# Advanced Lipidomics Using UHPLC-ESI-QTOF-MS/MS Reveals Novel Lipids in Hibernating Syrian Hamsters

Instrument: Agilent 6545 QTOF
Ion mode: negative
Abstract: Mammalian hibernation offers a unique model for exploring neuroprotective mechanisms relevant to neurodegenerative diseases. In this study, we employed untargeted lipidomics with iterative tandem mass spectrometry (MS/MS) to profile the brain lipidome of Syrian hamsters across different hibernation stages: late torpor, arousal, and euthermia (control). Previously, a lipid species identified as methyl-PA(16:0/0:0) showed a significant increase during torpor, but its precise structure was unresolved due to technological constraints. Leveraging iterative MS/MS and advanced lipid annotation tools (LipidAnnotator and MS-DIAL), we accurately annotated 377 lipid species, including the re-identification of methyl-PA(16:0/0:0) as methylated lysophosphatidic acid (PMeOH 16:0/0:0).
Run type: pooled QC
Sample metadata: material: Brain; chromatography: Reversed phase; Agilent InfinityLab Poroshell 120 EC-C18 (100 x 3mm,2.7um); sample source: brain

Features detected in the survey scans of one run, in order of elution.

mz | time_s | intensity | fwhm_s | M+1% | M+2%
816.617 | 592 | 9.2e2 | 12 | 73 | -
519.288 | 593 | 1.4e3 | 19 | 49 | -
147.004 | 593 | 1.4e3 | 20 | - | -
806.590 | 593 | 1.9e3 | 12 | - | -
757.602 | 593 | 1.2e3 | 10 | - | -
595.541 | 594 | 4.1e3 | 22 | 42 | -
305.022 | 594 | 1.7e3 | 17 | - | -
806.531 | 594 | 1.2e3 | 8 | - | -
482.298 | 594 | 8.3e2 | 19 | - | -
725.531 | 594 | 1.8e3 | 12 | - | -
517.298 | 595 | 1.6e3 | 10 | - | -
873.630 | 595 | 1.5e3 | 11 | - | -
593.019 | 595 | 1.1e3 | 15 | - | -
429.013 | 595 | 9.9e2 | 16 | - | -
518.297 | 595 | 9.1e2 | 15 | - | -
469.026 | 595 | 1.5e3 | 14 | - | -
770.613 | 595 | 8.6e2 | 23 | - | -
791.628 | 596 | 6.1e3 | 9 | 47 | 17
894.620 | 596 | 2.4e3 | 12 | 62 | 23
955.633 | 596 | 7.8e2 | 9 | - | -
347.010 | 596 | 1.9e3 | 15 | - | -
338.243 | 597 | 2.9e3 | 238 | - | -
471.280 | 597 | 7.9e2 | 26 | - | -
874.633 | 597 | 1.1e3 | 13 | - | -
827.521 | 598 | 1.1e3 | 12 | - | -
143.991 | 598 | 8.1e2 | 9 | - | -
1070.550 | 598 | 1.7e3 | 10 | - | -
699.519 | 599 | 1.3e3 | 14 | 50 | -
774.579 | 599 | 9.4e2 | 8 | - | -
582.279 | 599 | 8.7e2 | 16 | - | -
906.544 | 599 | 6.6e3 | 10 | 50 | -
988.547 | 599 | 2.8e3 | 10 | 59 | 29
642.299 | 600 | 1.1e3 | 9 | - | -
746.285 | 600 | 8.5e2 | 19 | - | -
102.974 | 600 | 7.9e2 | 15 | - | -
664.281 | 600 | 1.5e3 | 14 | 44 | -
773.577 | 601 | 1.4e3 | 12 | - | -
908.549 | 601 | 1.4e3 | 11 | - | -
1071.553 | 601 | 8.0e2 | 11 | - | -
715.527 | 601 | 5.8e3 | 10 | - | -
